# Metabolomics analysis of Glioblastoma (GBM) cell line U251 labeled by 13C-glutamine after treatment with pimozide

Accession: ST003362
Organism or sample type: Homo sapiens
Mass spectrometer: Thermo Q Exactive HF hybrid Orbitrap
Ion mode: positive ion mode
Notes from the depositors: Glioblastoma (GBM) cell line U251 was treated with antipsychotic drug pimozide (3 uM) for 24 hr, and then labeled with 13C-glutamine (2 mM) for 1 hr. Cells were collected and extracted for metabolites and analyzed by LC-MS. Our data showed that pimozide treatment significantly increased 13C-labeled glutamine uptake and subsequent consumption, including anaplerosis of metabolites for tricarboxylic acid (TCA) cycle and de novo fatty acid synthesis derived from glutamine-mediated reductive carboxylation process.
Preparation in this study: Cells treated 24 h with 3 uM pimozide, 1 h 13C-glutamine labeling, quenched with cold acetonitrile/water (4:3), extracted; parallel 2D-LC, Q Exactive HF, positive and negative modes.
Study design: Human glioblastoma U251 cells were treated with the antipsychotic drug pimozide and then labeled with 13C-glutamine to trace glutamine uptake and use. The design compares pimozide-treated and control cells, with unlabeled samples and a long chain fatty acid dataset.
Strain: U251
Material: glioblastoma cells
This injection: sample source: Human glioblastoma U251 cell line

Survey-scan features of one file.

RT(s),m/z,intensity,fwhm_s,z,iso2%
65,84.044,2.1e5,2,-,-
67,84.044,2.1e5,3,-,-
70,84.055,4.3e5,1,-,-
71,84.055,4.5e5,1,-,-
73,84.055,4.4e5,1,-,-
73,84.055,5.1e5,2,-,-
73,84.044,2.2e5,5,-,-
75,84.055,4.6e5,2,-,-
75,84.044,2.1e5,1,-,-
77,84.044,2.1e5,2,-,-
78,84.055,5.0e5,5,-,-
79,84.044,2.2e5,2,-,-
81,84.044,2.2e5,3,-,-
84,84.055,4.3e5,2,-,-
84,84.044,2.1e5,2,-,-
86,84.044,2.2e5,2,-,-
86,75.044,1.6e5,12,-,-
88,84.055,4.7e5,4,-,-
88,84.044,2.2e5,1,-,-
90,84.055,4.6e5,2,-,-
91,107.060,7.4e5,1,1,-
91,149.082,5.1e5,1,1,-
91,100.063,3.0e5,1,1,-
91,140.058,2.1e5,1,1,-
91,135.079,2.0e5,1,-,-
91,95.060,2.0e5,1,-,-
91,93.045,1.8e5,1,-,-
91,124.087,1.7e5,1,1,-
91,161.082,9.3e5,1,1,-
91,179.092,4.2e5,1,1,-
91,132.055,2.7e5,1,-,-
91,67.029,1.7e5,1,-,-
92,123.055,1.1e6,1,-,-
92,86.096,2.1e5,1,-,-
92,152.056,1.1e6,1,-,-
92,223.988,1.1e6,1,1,-
92,154.977,1.1e6,1,-,-
92,140.951,9.7e5,0,-,-
92,153.979,8.6e5,1,-,-
92,119.013,8.3e5,0,-,-
92,122.964,8.2e5,1,-,-
92,97.028,8.2e5,1,-,-
92,199.001,7.3e5,0,-,-
92,126.972,7.2e5,1,-,-
92,88.004,7.1e5,0,-,-
92,159.969,6.8e5,1,-,-
92,200.972,6.1e5,1,-,-
92,86.505,5.7e5,1,-,-
92,100.014,5.3e5,0,-,-
92,132.958,5.2e5,1,-,-
92,116.972,5.2e5,1,-,-
92,101.508,4.8e5,0,-,-
92,146.019,4.7e5,0,-,-
92,125.964,4.7e5,0,-,-
92,120.102,4.5e5,1,-,-
92,158.961,4.3e5,0,-,-
92,114.964,4.2e5,1,-,-
92,149.988,4.0e5,0,-,-
92,154.967,4.0e5,1,-,-
92,138.980,2.9e5,1,-,-
92,72.081,2.9e5,1,-,-
92,100.011,2.8e5,0,-,-
92,78.999,2.7e5,0,-,-
92,250.093,2.7e5,1,-,-
92,137.059,2.6e5,1,-,-
92,167.974,2.3e5,0,-,-
92,200.996,2.2e5,0,-,-
92,178.991,2.2e5,0,-,-
92,140.961,2.1e5,0,-,-
92,175.984,2.0e5,0,-,-
92,284.099,1.8e5,1,-,-
92,118.967,1.7e5,1,-,-
92,87.505,1.5e5,1,-,-
92,407.848,1.5e5,1,-,-
92,182.985,1.1e6,1,-,-
92,172.956,1.0e6,1,-,-
92,137.597,9.2e5,1,-,-
92,74.096,8.7e5,3,-,-
92,128.070,8.4e5,1,-,-
92,440.096,8.0e5,1,1,-
92,133.059,7.3e5,2,-,-
92,105.520,7.1e5,1,-,-
92,348.069,6.6e5,1,-,-
92,345.893,6.3e5,1,-,-
92,127.111,5.2e5,1,-,-
92,620.932,4.4e5,2,1,-
92,133.926,4.2e5,1,-,-
92,172.018,4.0e5,2,-,-
92,193.930,4.0e5,1,-,-
92,174.953,3.7e5,1,-,-
92,100.021,3.7e5,1,-,-
92,217.118,3.4e5,1,-,-
92,158.003,3.2e5,1,-,-
92,163.990,3.1e5,1,-,-
92,186.034,3.0e5,3,-,-
92,204.086,3.0e5,3,-,-
92,79.018,2.8e5,1,-,-
92,146.165,2.8e5,1,-,-
92,149.940,2.8e5,1,-,-
92,268.104,2.6e5,1,-,-
92,263.946,2.4e5,1,-,-
92,241.481,2.3e5,1,-,-
92,237.054,2.2e5,1,-,-
92,710.074,2.2e5,0,-,-
92,203.223,2.0e5,1,-,-
92,89.023,1.9e5,0,-,-
92,144.023,1.8e5,1,-,-
92,144.982,1.8e5,1,-,-
92,130.008,1.7e5,1,-,-
92,110.521,1.5e5,1,-,-
92,171.076,8.3e5,1,-,-
92,175.119,8.2e5,1,-,-
92,274.187,7.1e5,1,-,-
92,107.517,6.7e5,1,-,-
92,96.009,6.3e5,1,-,-
92,295.095,6.3e5,1,-,-
92,82.537,6.2e5,1,-,-
92,146.092,6.0e5,1,-,-
92,273.021,5.7e5,1,-,-
92,172.120,4.1e5,2,-,-
92,206.102,3.2e5,1,-,-
92,311.116,2.2e5,2,-,-
92,378.895,1.9e5,1,-,-
92,198.088,1.9e5,2,-,-
92,345.335,1.9e5,1,-,-
92,108.055,1.9e5,1,-,-
92,214.051,1.6e5,1,-,-
92,285.468,1.6e5,1,-,-
92,410.201,7.5e5,1,2,-
92,134.027,5.9e5,2,-,-
92,267.799,4.2e5,1,3,-
92,419.314,4.2e5,3,-,-
92,275.489,2.4e5,1,-,-
92,145.122,2.1e5,2,-,-
92,257.074,2.0e5,1,-,-
92,172.096,1.9e5,1,-,-
92,224.063,1.9e5,1,-,-
92,282.507,1.9e5,1,-,-
92,213.207,1.9e5,2,-,-
92,369.350,1.6e5,1,-,-
92,160.060,1.5e5,1,-,-
92,212.043,6.6e5,3,-,-
92,90.055,5.9e5,3,-,-
92,179.617,5.8e5,2,-,-
92,154.990,5.1e5,2,-,-
92,203.594,4.6e5,1,2,-
92,238.037,4.2e5,3,-,-
92,274.092,3.9e5,3,-,-
92,256.511,3.6e5,1,-,-
92,76.039,3.6e5,3,-,-
92,102.127,3.5e5,3,-,-
92,274.170,1.8e5,1,-,-
92,301.113,1.7e5,1,-,-
92,178.071,1.5e5,1,-,-
93,188.103,1.0e6,2,-,-
93,357.249,6.1e5,2,1,-
93,439.148,4.6e5,1,1,-
93,481.955,3.9e5,2,-,-
93,591.981,3.9e5,3,-,-
93,292.102,3.7e5,2,-,-
93,346.039,3.6e5,2,-,-
93,246.144,3.5e5,1,-,-
93,218.048,3.0e5,1,-,-
93,405.008,2.4e5,2,-,-
93,282.279,1.8e5,2,-,-
93,350.155,1.7e5,1,-,-
93,84.044,7.0e5,4,-,-
93,320.108,5.9e5,1,-,-
93,322.992,4.7e5,2,-,-
93,343.233,4.6e5,2,-,-
93,191.164,3.9e5,3,-,-
93,232.129,3.5e5,1,-,-
93,331.106,3.0e5,1,-,-
93,338.064,2.7e5,2,-,-
93,317.144,2.6e5,1,-,-
93,175.071,2.2e5,2,-,-
93,137.071,2.2e5,2,-,-
93,465.991,2.0e5,2,-,-
93,146.044,1.9e5,1,-,-
93,473.118,3.3e5,1,-,-
93,332.094,2.0e5,2,-,-
93,161.092,1.8e5,2,-,-
93,166.053,1.7e5,2,-,-
93,122.071,1.5e5,2,-,-
93,179.128,1.0e6,2,2,-
93,262.103,4.0e5,2,-,-
93,182.056,3.8e5,1,-,-
93,133.074,3.3e5,2,-,-
93,244.621,1.7e5,1,-,-
93,128.034,1.6e5,1,-,-
93,97.039,1.5e5,2,-,-
93,450.017,1.1e6,2,1,-
93,184.073,1.0e6,3,-,-
93,341.002,8.1e5,2,-,-
93,277.686,1.9e5,2,-,-
93,97.065,1.9e5,3,-,-
93,483.991,1.9e5,2,-,-
93,549.971,1.8e5,2,-,-
93,234.097,1.8e5,1,-,-
93,855.060,1.6e5,2,-,-
93,172.133,1.5e5,2,-,-
93,194.117,7.3e5,3,-,-
93,122.096,5.5e5,3,-,-
93,265.130,3.1e5,1,-,-
93,359.155,2.5e5,1,1,-
93,274.014,1.8e5,2,-,-
94,278.694,3.8e5,1,2,-
94,70.065,1.0e6,2,1,-
94,129.065,5.6e5,3,-,-
94,69.045,4.0e5,3,-,-
94,169.085,2.0e5,2,-,-
94,540.968,1.9e5,3,-,-
94,98.096,1.8e5,1,-,-
94,117.066,1.5e5,2,-,-
94,267.108,3.0e5,1,-,-
94,259.151,2.1e5,1,-,-
94,88.058,2.1e5,2,-,-
94,365.136,2.0e5,1,-,-
94,88.075,1.8e5,2,-,-
94,111.080,1.6e5,2,-,-
94,165.113,7.2e5,1,-,-
94,96.044,7.0e5,1,-,-
94,135.101,6.7e5,1,-,-
94,250.084,5.2e5,1,-,-
94,203.113,5.2e5,1,-,-
94,170.117,4.7e5,1,-,-
94,74.060,4.7e5,3,-,-
94,238.074,3.3e5,1,-,-
94,60.081,2.6e5,3,-,-
94,175.053,2.2e5,1,-,-
94,151.096,2.1e5,2,-,-
94,94.065,1.8e5,2,-,-
94,584.087,1.7e5,2,-,-
94,195.122,1.5e5,2,-,-
94,170.042,5.9e5,1,-,-
94,88.039,5.5e5,1,-,-
94,285.118,3.4e5,1,-,-
94,325.106,2.8e5,1,-,-
94,86.060,2.6e5,2,-,-
94,199.016,2.0e5,1,-,-
94,99.055,1.8e5,2,-,-
94,129.102,8.6e5,1,-,-
94,87.044,4.3e5,1,-,-
94,83.060,3.8e5,3,-,-
94,282.064,2.7e5,1,-,-
94,174.087,2.6e5,1,-,-
94,143.081,2.3e5,1,-,-
94,358.226,2.2e5,0,-,-
94,276.118,9.0e5,1,-,-
94,444.031,6.7e5,1,-,-
94,273.090,5.9e5,1,-,-
94,260.196,3.5e5,0,-,-
95,205.117,4.2e5,1,-,-
95,158.027,3.7e5,1,-,-
95,246.107,1.1e6,1,-,-
95,145.097,9.4e5,1,-,-
95,79.021,8.8e5,1,-,-
95,813.909,8.0e5,1,-,-
95,392.129,7.7e5,1,-,-
95,188.139,7.6e5,0,-,-
95,246.144,8.4e5,1,-,-
95,178.053,9.1e5,1,-,-
95,158.094,7.6e5,1,-,-
95,217.129,5.1e5,1,-,-
95,203.138,9.2e5,1,-,-
95,584.184,8.8e5,1,-,-
95,158.045,7.6e5,1,-,-
95,102.037,7.5e5,1,-,-
95,61.011,6.5e5,1,-,-
95,186.112,6.4e5,1,-,-
95,85.010,6.3e5,1,-,-
95,105.000,5.6e5,1,-,-
95,542.068,5.6e5,2,-,-
95,166.072,7.4e5,1,-,-
95,206.151,5.6e5,2,-,-
95,306.092,4.9e5,1,-,-
96,406.144,1.1e6,1,-,-
96,134.044,1.0e6,2,-,-
96,316.150,9.9e5,1,-,-
96,113.963,8.2e5,4,-,-
96,181.108,6.2e5,1,-,-
96,135.101,1.1e6,2,-,-
96,184.073,8.4e5,6,-,-
96,395.085,7.3e5,1,-,-
96,243.157,6.1e5,1,-,-
96,322.105,5.5e5,1,-,-
96,362.009,3.9e5,1,-,-
96,208.063,1.0e6,2,-,-
96,590.088,9.6e5,1,-,-
96,74.060,6.6e5,18,-,-
96,124.087,6.3e5,2,-,-
96,606.084,5.9e5,1,-,-
96,232.154,5.6e5,2,-,-
96,391.283,4.8e5,192,-,-
96,265.111,4.8e5,4,-,-
96,171.149,4.6e5,188,-,-
96,74.096,3.9e5,1,-,-
96,94.065,3.9e5,12,-,-
96,131.081,3.7e5,5,-,-
96,114.066,3.6e5,6,-,-
96,124.052,3.1e5,1,-,-
96,236.058,2.7e5,1,-,-
96,265.085,2.6e5,1,-,-
96,101.059,1.9e5,7,-,-
96,287.980,4.5e5,1,-,-
96,193.035,2.8e5,1,-,-
96,73.065,1.8e5,2,-,-
97,523.997,4.7e5,3,-,-
97,191.164,4.0e5,188,-,-
97,188.103,3.3e5,9,-,-
97,429.038,3.3e5,2,-,-
97,324.058,3.0e5,28,-,-
97,445.033,2.1e5,1,-,-
97,569.928,1.9e5,2,-,-
97,96.044,1.7e5,7,-,-
97,218.048,1.6e5,1,-,-
97,252.188,1.5e5,1,-,-
97,292.096,4.3e5,2,-,-
97,129.065,3.8e5,6,-,-
97,80.049,3.3e5,4,-,-
97,88.058,2.3e5,44,-,-
97,76.039,2.2e5,5,-,-
97,202.180,1.9e5,5,-,-
97,178.071,1.8e5,2,-,-
97,146.081,1.8e5,3,-,-
97,238.038,1.5e5,2,-,-
97,236.110,1.5e5,2,-,-
97,128.107,1.5e5,6,-,-
97,133.080,6.1e5,9,1,-
97,341.002,6.1e5,15,-,-
97,110.020,2.2e5,2,-,-
97,222.079,2.0e5,2,-,-
97,238.174,1.7e5,2,-,-
97,159.969,1.6e5,7,-,-
97,175.107,6.1e5,2,-,-
97,84.044,5.4e5,13,1,-
97,365.111,5.3e5,2,-,-
97,346.123,3.8e5,3,1,-
97,168.123,3.1e5,9,-,-
97,212.043,3.0e5,6,-,-
97,88.075,2.6e5,10,-,-
97,98.984,1.9e5,1,-,-
97,149.064,1.9e5,7,-,-
97,620.932,1.7e5,7,-,-
97,92.037,1.6e5,1,-,-
97,450.019,1.6e5,3,-,-
97,172.018,1.5e5,7,-,-
97,304.113,1.1e6,3,1,-
97,197.000,4.1e5,14,-,-
97,182.985,3.2e5,35,-,-
97,90.055,2.5e5,13,-,-
97,185.164,2.4e5,7,-,-
97,155.974,1.0e6,26,-,-
97,171.076,2.4e5,3,-,-
97,99.055,2.4e5,35,-,-
97,108.081,1.8e5,7,-,-
98,178.107,7.7e5,3,1,-
98,322.992,3.4e5,12,-,-
98,126.066,2.4e5,5,-,-
98,141.958,3.7e5,27,-,-
98,173.984,2.8e5,31,-,-
98,166.072,4.5e5,4,-,-
98,382.127,1.9e5,3,-,-
98,349.159,1.6e5,4,-,-
99,148.079,1.8e5,7,-,-
99,233.101,5.1e5,2,1,-
99,229.154,2.8e5,5,-,-
99,248.031,1.0e6,3,1,-
99,380.111,4.0e5,4,-,-
99,143.081,3.7e5,36,-,-
99,366.095,3.4e5,4,-,-
99,266.042,2.0e5,3,-,-
99,250.128,2.1e5,3,-,-
99,61.040,2.2e5,32,-,-
99,117.091,3.7e5,3,-,-
100,233.113,7.1e5,4,1,-
100,210.170,1.1e6,3,1,-
100,178.134,8.9e5,6,-,-
100,134.044,1.1e6,4,-,-
100,313.063,4.5e5,4,-,-
100,86.060,3.9e5,23,-,-
100,408.160,3.0e5,4,1,-
100,273.071,1.5e5,3,-,-
101,145.097,7.8e5,5,1,-
101,128.070,5.6e5,5,-,-
101,89.059,1.5e5,5,-,-
101,102.091,8.8e5,8,-,-
101,124.097,4.2e5,4,-,-
101,129.052,5.0e5,4,-,-
101,107.070,3.3e5,4,-,-
101,111.044,3.2e5,5,-,-
102,190.090,2.9e5,9,1,-
102,111.117,2.0e5,3,-,-
103,223.154,2.2e5,5,-,-
103,97.065,3.8e5,7,-,-
103,144.102,2.3e5,13,-,-
103,116.098,2.2e5,3,-,-
103,470.143,4.2e5,7,-,-
103,69.045,4.1e5,15,-,-
103,310.112,2.2e5,21,-,-
